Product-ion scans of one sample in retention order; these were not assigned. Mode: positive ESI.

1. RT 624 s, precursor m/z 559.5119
<pre>
87.045 [63]
89.056 [20]
99.082 [30]
157.127 [21]
176.027 [20]
186.198 [33]
194.089 [26]
203.138 [22]
243.945 [20]
267.262 [20]
310.308 [23]
387.247 [24]
400.255 [26]
516.313 [25]
528.302 [25]
557.426 [75]
557.489 [23]
559.519 [999]
</pre>

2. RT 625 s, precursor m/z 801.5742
<pre>
101.096 [177]
117.088 [216]
409.272 [223]
438.293 [219]
447.298 [160]
467.318 [196]
496.330 [235]
505.325 [201]
525.351 [192]
583.391 [186]
583.897 [210]
621.426 [253]
679.470 [183]
737.518 [196]
795.540 [300]
796.551 [186]
799.510 [178]
801.573 [999]
</pre>

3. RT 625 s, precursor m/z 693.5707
<pre>
81.030 [56]
87.044 [139]
99.081 [114]
108.086 [59]
175.130 [147]
247.822 [77]
338.097 [56]
559.525 [72]
563.376 [76]
690.469 [260]
690.557 [100]
690.800 [100]
690.967 [89]
691.113 [56]
691.471 [347]
691.785 [98]
691.973 [72]
693.566 [999]
</pre>

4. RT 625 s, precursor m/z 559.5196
<pre>
87.042 [15]
252.969 [13]
333.202 [19]
387.326 [10]
420.879 [12]
423.393 [16]
464.274 [13]
515.314 [12]
517.304 [10]
539.374 [13]
556.328 [10]
557.343 [10]
557.376 [17]
557.438 [18]
557.477 [16]
557.548 [12]
557.692 [10]
559.517 [999]
</pre>

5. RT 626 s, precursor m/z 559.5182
<pre>
87.042 [14]
117.091 [7]
158.964 [9]
235.166 [9]
255.235 [11]
400.844 [7]
419.383 [8]
457.268 [7]
515.320 [20]
543.498 [9]
545.380 [9]
556.905 [7]
557.267 [11]
557.327 [9]
557.452 [11]
557.498 [9]
557.535 [10]
559.518 [999]
</pre>

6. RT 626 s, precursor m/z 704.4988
<pre>
81.029 [68]
87.045 [102]
117.090 [83]
175.131 [93]
233.176 [68]
267.179 [53]
287.185 [50]
365.134 [999]
366.141 [140]
677.452 [53]
679.468 [54]
686.805 [119]
687.136 [62]
687.484 [79]
699.144 [64]
701.477 [67]
702.512 [76]
702.595 [55]
</pre>

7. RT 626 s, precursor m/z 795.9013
<pre>
81.030 [298]
99.079 [696]
117.088 [443]
186.124 [239]
244.167 [277]
325.215 [230]
380.243 [395]
389.258 [374]
409.270 [459]
447.296 [303]
467.318 [372]
496.341 [272]
505.348 [237]
563.371 [260]
583.403 [308]
621.421 [291]
680.462 [275]
793.493 [999]
</pre>

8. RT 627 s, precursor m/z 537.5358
<pre>
142.936 [19]
180.046 [14]
254.249 [27]
256.261 [12]
281.294 [184]
282.230 [38]
282.279 [999]
283.280 [186]
284.298 [18]
299.305 [164]
300.311 [29]
301.310 [13]
337.100 [14]
444.386 [12]
535.359 [11]
537.538 [536]
</pre>

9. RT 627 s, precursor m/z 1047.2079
<pre>
87.043 [92]
88.046 [30]
115.073 [41]
203.125 [44]
505.331 [30]
563.374 [39]
795.547 [63]
1018.703 [47]
1019.215 [88]
1019.718 [55]
1023.719 [65]
1025.200 [31]
1039.416 [31]
1044.233 [123]
1044.729 [188]
1044.853 [30]
1045.246 [120]
1047.211 [999]
</pre>

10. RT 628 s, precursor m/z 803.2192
<pre>
99.081 [25]
117.088 [37]
175.131 [30]
273.186 [25]
305.870 [33]
389.250 [27]
438.288 [37]
447.299 [31]
467.308 [33]
496.336 [42]
496.835 [28]
554.372 [34]
679.471 [28]
795.548 [31]
795.888 [26]
801.236 [120]
801.569 [196]
803.221 [999]
</pre>

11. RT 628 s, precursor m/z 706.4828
<pre>
81.029 [33]
87.042 [69]
99.076 [48]
233.170 [33]
273.188 [47]
313.200 [72]
365.135 [597]
366.135 [100]
467.306 [34]
554.359 [28]
686.787 [36]
687.463 [42]
703.810 [51]
704.157 [64]
704.484 [72]
704.817 [49]
704.974 [53]
706.484 [999]
</pre>

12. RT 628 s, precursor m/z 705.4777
<pre>
81.029 [106]
87.042 [226]
99.080 [67]
117.089 [89]
215.142 [59]
364.253 [51]
365.135 [896]
366.135 [134]
380.241 [59]
409.772 [48]
438.284 [84]
447.292 [84]
448.294 [62]
563.378 [45]
679.471 [106]
702.500 [52]
703.820 [277]
705.470 [999]
</pre>

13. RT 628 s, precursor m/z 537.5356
<pre>
271.274 [10]
281.253 [16]
281.295 [182]
282.279 [999]
283.282 [222]
284.287 [12]
299.305 [278]
300.307 [32]
310.310 [19]
537.536 [815]
</pre>

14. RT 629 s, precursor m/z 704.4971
<pre>
81.031 [121]
87.042 [228]
99.077 [165]
101.096 [118]
117.090 [153]
166.098 [136]
175.134 [121]
200.123 [134]
215.150 [117]
233.174 [168]
267.178 [173]
365.135 [999]
366.139 [181]
389.252 [258]
447.292 [160]
525.354 [109]
701.419 [126]
702.504 [141]
</pre>

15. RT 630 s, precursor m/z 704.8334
<pre>
81.031 [157]
87.043 [487]
99.080 [196]
117.090 [188]
186.123 [179]
200.123 [189]
233.174 [264]
286.862 [127]
306.208 [129]
365.135 [999]
366.143 [179]
447.287 [146]
505.334 [165]
554.366 [173]
621.416 [112]
699.157 [112]
702.509 [127]
704.831 [319]
</pre>

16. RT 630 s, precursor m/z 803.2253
<pre>
99.079 [36]
101.097 [22]
117.090 [38]
157.121 [32]
175.134 [21]
186.127 [30]
233.177 [22]
409.275 [25]
438.287 [41]
525.358 [22]
679.463 [25]
737.510 [45]
795.548 [49]
800.589 [29]
800.877 [21]
801.236 [118]
801.570 [216]
803.224 [999]
</pre>

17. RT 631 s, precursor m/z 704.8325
<pre>
81.029 [291]
87.043 [317]
99.079 [153]
117.089 [233]
175.131 [147]
186.122 [154]
247.832 [176]
325.220 [184]
365.136 [999]
366.135 [184]
409.268 [156]
447.294 [208]
505.333 [251]
554.354 [132]
563.377 [212]
621.419 [227]
679.459 [300]
698.827 [164]
</pre>

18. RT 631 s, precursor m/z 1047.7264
<pre>
87.042 [50]
115.075 [15]
117.089 [37]
203.128 [16]
233.168 [15]
255.160 [15]
563.389 [18]
737.507 [23]
738.504 [18]
911.629 [18]
1024.197 [40]
1044.229 [104]
1044.734 [100]
1045.169 [26]
1045.241 [161]
1045.757 [146]
1046.032 [19]
1047.726 [999]
</pre>

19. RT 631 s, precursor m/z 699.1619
<pre>
87.042 [754]
99.077 [534]
117.090 [462]
244.164 [423]
247.827 [477]
389.250 [416]
409.768 [437]
417.242 [594]
447.287 [526]
467.310 [366]
496.324 [516]
505.332 [565]
559.519 [356]
679.461 [601]
695.500 [377]
696.130 [739]
696.475 [999]
696.800 [636]
</pre>

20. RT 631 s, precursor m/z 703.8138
<pre>
81.030 [198]
87.043 [482]
99.078 [291]
117.089 [483]
186.124 [200]
244.164 [238]
286.858 [207]
305.872 [263]
363.916 [273]
365.137 [999]
371.237 [214]
389.252 [243]
409.276 [271]
467.816 [195]
505.338 [242]
679.459 [505]
701.517 [242]
703.807 [326]
</pre>

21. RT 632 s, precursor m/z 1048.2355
<pre>
87.043 [62]
117.088 [21]
203.124 [16]
505.333 [21]
679.464 [27]
737.509 [30]
795.546 [25]
853.587 [17]
911.632 [18]
1024.202 [31]
1024.713 [17]
1044.224 [76]
1044.730 [103]
1045.249 [120]
1045.751 [119]
1046.267 [50]
1046.703 [349]
1048.233 [999]
</pre>

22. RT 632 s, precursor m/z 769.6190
<pre>
101.071 [81]
103.073 [25]
148.145 [31]
284.274 [32]
417.239 [45]
462.402 [24]
701.520 [27]
706.494 [29]
765.512 [30]
765.570 [37]
765.622 [28]
766.503 [52]
766.537 [40]
766.581 [34]
767.025 [39]
767.544 [28]
767.584 [24]
769.617 [999]
</pre>

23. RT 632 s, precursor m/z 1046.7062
<pre>
87.044 [55]
99.076 [41]
101.098 [40]
117.089 [46]
389.254 [49]
505.335 [43]
563.388 [42]
679.446 [65]
737.501 [60]
795.549 [76]
853.583 [102]
911.624 [49]
1023.693 [58]
1024.214 [67]
1025.202 [49]
1044.231 [269]
1044.733 [216]
1046.708 [999]
</pre>

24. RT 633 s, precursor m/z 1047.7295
<pre>
87.043 [23]
186.124 [15]
313.194 [17]
389.251 [15]
505.337 [15]
564.383 [17]
679.460 [20]
737.502 [27]
853.592 [16]
911.632 [20]
969.663 [21]
1023.710 [16]
1024.698 [31]
1044.230 [89]
1044.735 [120]
1045.252 [176]
1045.760 [168]
1047.728 [999]
</pre>

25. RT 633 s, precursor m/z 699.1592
<pre>
81.030 [999]
87.042 [773]
99.078 [529]
117.090 [756]
186.125 [537]
215.146 [685]
247.833 [634]
267.181 [550]
305.875 [748]
380.247 [659]
389.253 [760]
447.291 [676]
505.340 [769]
563.376 [651]
621.415 [563]
679.465 [529]
696.470 [500]
697.504 [521]
</pre>

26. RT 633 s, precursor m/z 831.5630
<pre>
87.041 [31]
166.096 [34]
226.951 [51]
309.282 [119]
393.275 [32]
429.289 [34]
481.262 [31]
536.966 [31]
763.452 [80]
763.572 [999]
764.575 [443]
765.578 [80]
803.240 [35]
808.895 [32]
816.588 [37]
827.582 [49]
828.547 [57]
829.642 [44]
</pre>

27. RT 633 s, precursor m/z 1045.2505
<pre>
87.042 [269]
99.078 [156]
117.092 [189]
261.178 [119]
621.430 [189]
679.455 [209]
795.543 [476]
853.599 [144]
854.563 [146]
911.632 [191]
969.686 [142]
970.683 [125]
1023.697 [170]
1024.201 [275]
1027.729 [131]
1042.257 [180]
1042.755 [129]
1045.255 [999]
</pre>

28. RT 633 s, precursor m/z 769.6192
<pre>
186.126 [32]
194.120 [23]
258.170 [34]
284.265 [52]
468.341 [23]
483.270 [42]
487.352 [26]
513.374 [29]
559.155 [22]
657.988 [26]
764.527 [24]
765.692 [34]
766.030 [22]
767.524 [30]
767.591 [79]
767.681 [37]
767.863 [34]
769.619 [999]
</pre>

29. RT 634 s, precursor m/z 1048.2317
<pre>
87.043 [18]
99.081 [15]
175.132 [16]
389.251 [14]
447.292 [19]
505.332 [17]
621.418 [21]
679.467 [20]
795.545 [23]
1023.706 [20]
1024.202 [23]
1044.226 [55]
1044.730 [79]
1045.250 [160]
1045.757 [178]
1046.252 [104]
1046.707 [347]
1048.233 [999]
</pre>

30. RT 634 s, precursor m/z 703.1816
<pre>
87.043 [649]
99.079 [450]
117.089 [769]
175.132 [478]
233.174 [354]
273.189 [458]
305.874 [445]
313.200 [339]
365.136 [999]
380.243 [384]
389.254 [632]
447.290 [499]
496.330 [513]
505.339 [719]
563.374 [543]
621.416 [478]
679.458 [604]
699.979 [580]
</pre>

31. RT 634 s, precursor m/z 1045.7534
<pre>
87.042 [259]
186.127 [116]
233.176 [107]
505.334 [107]
621.424 [181]
622.418 [103]
679.465 [134]
737.501 [205]
738.512 [150]
795.542 [175]
853.588 [129]
912.628 [108]
1023.696 [133]
1024.717 [150]
1043.273 [129]
1043.794 [109]
1044.230 [317]
1045.760 [999]
</pre>

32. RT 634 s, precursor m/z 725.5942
<pre>
81.029 [36]
117.087 [58]
668.560 [33]
685.340 [37]
685.438 [999]
686.436 [312]
687.444 [80]
705.439 [36]
706.154 [194]
706.496 [222]
706.816 [135]
707.154 [63]
721.630 [35]
722.520 [46]
723.561 [80]
723.828 [53]
724.004 [43]
725.594 [641]
</pre>

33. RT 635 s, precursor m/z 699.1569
<pre>
81.028 [591]
117.091 [999]
175.131 [641]
186.124 [619]
233.174 [658]
247.829 [609]
267.178 [629]
273.183 [556]
305.877 [519]
306.206 [417]
325.219 [502]
409.263 [422]
438.293 [656]
467.311 [519]
496.329 [691]
563.378 [524]
621.421 [552]
679.461 [427]
</pre>

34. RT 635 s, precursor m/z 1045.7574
<pre>
87.042 [205]
99.080 [128]
117.091 [108]
175.133 [159]
203.132 [106]
563.380 [141]
621.413 [222]
679.459 [192]
737.500 [251]
795.535 [142]
796.551 [105]
854.578 [104]
969.665 [110]
1024.216 [137]
1027.717 [108]
1042.755 [113]
1044.229 [197]
1045.754 [999]
</pre>

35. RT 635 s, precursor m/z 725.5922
<pre>
284.272 [53]
469.348 [50]
663.453 [48]
685.437 [999]
686.439 [293]
687.438 [109]
705.460 [58]
706.156 [265]
706.444 [88]
706.485 [242]
706.819 [123]
707.157 [82]
722.490 [63]
722.599 [48]
723.507 [43]
723.589 [88]
724.012 [53]
725.593 [857]
</pre>

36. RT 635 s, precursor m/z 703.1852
<pre>
87.042 [634]
99.079 [466]
117.090 [599]
215.146 [609]
244.166 [519]
365.137 [854]
389.257 [657]
409.264 [815]
447.294 [792]
467.312 [583]
467.811 [482]
496.334 [496]
505.332 [696]
525.357 [533]
563.375 [538]
621.421 [478]
679.460 [999]
699.980 [801]
</pre>

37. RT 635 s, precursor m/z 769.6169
<pre>
99.078 [41]
101.068 [54]
229.150 [25]
283.264 [58]
284.272 [41]
438.800 [25]
507.767 [23]
583.864 [24]
706.143 [40]
744.117 [24]
765.500 [49]
765.548 [33]
765.604 [24]
766.544 [26]
767.452 [47]
767.521 [39]
767.608 [36]
769.618 [999]
</pre>

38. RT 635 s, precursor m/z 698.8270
<pre>
87.043 [731]
99.078 [435]
117.090 [801]
157.121 [404]
175.132 [999]
186.124 [502]
267.177 [487]
273.186 [407]
380.252 [379]
389.253 [646]
409.266 [489]
438.293 [394]
467.303 [605]
496.334 [422]
505.332 [626]
563.380 [487]
621.419 [579]
679.465 [742]
</pre>

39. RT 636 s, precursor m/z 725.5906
<pre>
401.225 [41]
685.436 [633]
686.438 [349]
687.447 [87]
688.440 [53]
702.581 [39]
705.473 [52]
705.811 [73]
706.078 [52]
706.156 [227]
706.480 [278]
706.824 [150]
707.150 [112]
722.508 [54]
723.173 [51]
723.513 [58]
723.572 [84]
725.592 [999]
</pre>

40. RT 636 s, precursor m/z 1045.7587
<pre>
81.031 [127]
87.045 [132]
99.079 [151]
233.166 [115]
447.299 [117]
505.329 [166]
621.423 [213]
679.460 [392]
737.505 [360]
795.548 [397]
853.604 [286]
911.620 [305]
912.635 [204]
1023.700 [118]
1037.240 [151]
1043.269 [144]
1044.232 [303]
1045.750 [999]
</pre>

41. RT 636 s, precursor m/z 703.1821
<pre>
81.030 [503]
117.089 [635]
175.131 [503]
215.146 [460]
305.876 [589]
351.225 [390]
365.136 [999]
380.246 [494]
389.251 [760]
438.291 [549]
447.295 [953]
467.311 [522]
505.339 [419]
525.852 [513]
621.418 [613]
679.462 [754]
699.979 [630]
700.482 [431]
</pre>

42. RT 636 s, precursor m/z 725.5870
<pre>
87.043 [60]
200.119 [41]
226.947 [30]
267.172 [32]
663.462 [50]
685.435 [859]
686.438 [343]
687.447 [30]
706.153 [320]
706.486 [266]
706.819 [149]
707.151 [101]
722.516 [77]
722.576 [46]
723.006 [35]
723.503 [70]
723.575 [46]
725.592 [999]
</pre>

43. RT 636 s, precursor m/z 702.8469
<pre>
81.030 [546]
99.080 [546]
117.090 [650]
175.132 [720]
365.138 [790]
380.246 [543]
389.252 [657]
409.267 [643]
438.287 [943]
447.291 [774]
467.314 [999]
505.333 [601]
563.376 [587]
621.421 [727]
679.465 [682]
699.158 [536]
699.473 [555]
699.983 [512]
</pre>

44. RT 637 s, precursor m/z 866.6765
<pre>
81.072 [75]
87.045 [82]
614.010 [57]
706.847 [68]
795.566 [60]
797.018 [58]
803.252 [71]
852.475 [69]
853.919 [74]
862.551 [80]
863.079 [60]
863.575 [285]
863.686 [58]
864.113 [79]
864.583 [195]
864.651 [80]
865.111 [118]
866.676 [999]
</pre>

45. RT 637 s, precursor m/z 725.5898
<pre>
88.046 [26]
311.807 [25]
349.889 [23]
365.137 [27]
664.455 [27]
685.435 [477]
686.440 [190]
687.447 [45]
706.151 [343]
706.482 [235]
706.821 [188]
707.158 [136]
722.508 [59]
723.518 [57]
723.570 [46]
723.851 [68]
723.984 [29]
725.591 [999]
</pre>

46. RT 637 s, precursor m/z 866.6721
<pre>
231.181 [41]
273.171 [41]
447.301 [35]
500.317 [34]
559.508 [32]
597.919 [41]
648.091 [36]
706.142 [40]
707.526 [42]
786.536 [40]
798.036 [33]
802.884 [54]
846.606 [32]
862.714 [44]
863.578 [102]
864.588 [94]
865.086 [76]
866.671 [999]
</pre>

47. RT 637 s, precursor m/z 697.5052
<pre>
81.029 [416]
117.088 [363]
175.133 [413]
233.172 [386]
273.186 [390]
305.871 [496]
380.248 [336]
389.249 [569]
409.266 [866]
438.288 [999]
438.786 [403]
447.288 [636]
496.331 [423]
505.331 [463]
524.350 [356]
525.351 [416]
621.419 [713]
694.972 [503]
</pre>

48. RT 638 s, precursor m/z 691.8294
<pre>
101.098 [229]
108.084 [999]
115.074 [444]
206.131 [235]
233.174 [555]
264.186 [242]
273.192 [431]
296.852 [274]
313.081 [287]
389.253 [529]
447.295 [261]
505.338 [483]
621.429 [758]
688.441 [314]
688.471 [261]
689.431 [868]
689.493 [424]
689.564 [242]
</pre>

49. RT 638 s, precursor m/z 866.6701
<pre>
117.088 [39]
207.126 [41]
697.091 [23]
706.483 [35]
803.224 [28]
803.561 [28]
821.592 [25]
862.604 [82]
862.674 [38]
863.098 [28]
863.573 [102]
863.630 [24]
863.689 [25]
864.579 [83]
864.612 [73]
864.671 [28]
865.107 [24]
866.671 [999]
</pre>

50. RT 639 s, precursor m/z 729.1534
<pre>
685.440 [639]
686.446 [445]
687.446 [146]
706.151 [289]
706.486 [426]
706.822 [272]
707.160 [140]
707.507 [118]
725.163 [100]
725.490 [397]
725.590 [999]
725.834 [306]
726.167 [166]
726.495 [138]
726.593 [776]
727.478 [381]
727.560 [114]
727.601 [251]
</pre>

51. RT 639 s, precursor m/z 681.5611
<pre>
115.076 [28]
337.105 [464]
338.108 [145]
365.136 [999]
366.137 [250]
367.139 [34]
439.202 [46]
467.294 [28]
495.264 [50]
615.499 [58]
632.407 [30]
663.452 [75]
664.459 [48]
677.461 [29]
678.418 [44]
678.515 [34]
679.465 [70]
681.568 [346]
</pre>

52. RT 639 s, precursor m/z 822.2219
<pre>
87.043 [105]
99.077 [87]
115.076 [95]
226.949 [121]
567.357 [85]
597.400 [88]
706.139 [92]
802.887 [223]
803.227 [559]
803.550 [272]
803.896 [180]
819.283 [98]
819.598 [92]
819.627 [112]
819.913 [104]
820.240 [357]
820.557 [433]
822.231 [999]
</pre>

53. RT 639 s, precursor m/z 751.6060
<pre>
244.155 [110]
615.500 [103]
701.512 [127]
702.459 [119]
704.526 [97]
706.166 [94]
706.287 [81]
706.480 [125]
706.812 [198]
747.531 [86]
748.513 [461]
749.171 [283]
749.481 [408]
749.519 [487]
749.595 [173]
749.851 [191]
750.011 [130]
751.603 [999]
</pre>

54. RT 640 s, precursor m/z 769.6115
<pre>
283.268 [49]
284.263 [61]
324.790 [20]
513.374 [23]
703.524 [65]
706.818 [24]
749.487 [30]
765.985 [20]
766.492 [32]
766.528 [28]
766.608 [28]
766.668 [19]
767.552 [31]
767.604 [24]
767.653 [30]
767.689 [20]
768.051 [22]
769.617 [999]
</pre>

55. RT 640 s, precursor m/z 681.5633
<pre>
115.074 [22]
337.104 [426]
338.106 [106]
365.135 [999]
366.107 [25]
366.140 [245]
367.141 [24]
438.288 [26]
439.193 [32]
495.259 [31]
607.387 [50]
615.491 [47]
663.440 [64]
664.458 [34]
678.434 [40]
679.411 [52]
679.459 [50]
681.560 [454]
</pre>

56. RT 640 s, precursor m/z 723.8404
<pre>
87.043 [108]
115.072 [87]
258.160 [74]
283.262 [281]
588.528 [108]
685.435 [999]
686.431 [303]
706.144 [307]
706.489 [199]
717.830 [72]
720.002 [135]
720.485 [80]
720.622 [188]
720.811 [82]
721.501 [234]
721.556 [125]
721.632 [115]
723.847 [240]
</pre>

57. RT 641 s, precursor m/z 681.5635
<pre>
101.069 [17]
147.111 [24]
215.153 [26]
337.103 [463]
338.105 [77]
365.136 [999]
366.140 [167]
495.272 [29]
524.342 [19]
551.322 [22]
552.318 [20]
607.434 [17]
663.451 [58]
678.409 [100]
678.498 [37]
679.414 [22]
679.459 [61]
681.561 [425]
</pre>

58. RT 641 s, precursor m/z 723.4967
<pre>
81.028 [89]
87.043 [185]
175.134 [80]
186.120 [71]
200.119 [104]
258.167 [104]
283.265 [293]
496.357 [77]
641.506 [71]
685.434 [999]
686.432 [244]
706.151 [161]
706.495 [96]
717.499 [87]
719.588 [150]
720.613 [232]
721.503 [318]
721.628 [171]
</pre>

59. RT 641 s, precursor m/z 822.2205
<pre>
87.043 [172]
139.076 [70]
233.175 [87]
545.360 [71]
706.138 [117]
706.473 [87]
786.010 [68]
802.889 [455]
803.221 [395]
803.326 [101]
803.556 [221]
803.886 [194]
818.584 [137]
819.593 [141]
819.900 [432]
820.241 [182]
820.577 [426]
822.221 [999]
</pre>

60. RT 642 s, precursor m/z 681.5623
<pre>
157.122 [34]
337.102 [581]
338.114 [135]
339.115 [26]
365.133 [999]
366.138 [326]
439.189 [30]
495.269 [88]
552.336 [28]
607.385 [32]
613.412 [27]
663.448 [98]
664.449 [36]
678.418 [94]
679.414 [48]
679.450 [84]
679.794 [30]
681.561 [848]
</pre>

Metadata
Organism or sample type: Homo sapiens
Acquired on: maXis
Material: feces
Dataset: Danone fermentation study
Tags: fecal, fermentation, fermented foods
MassIVE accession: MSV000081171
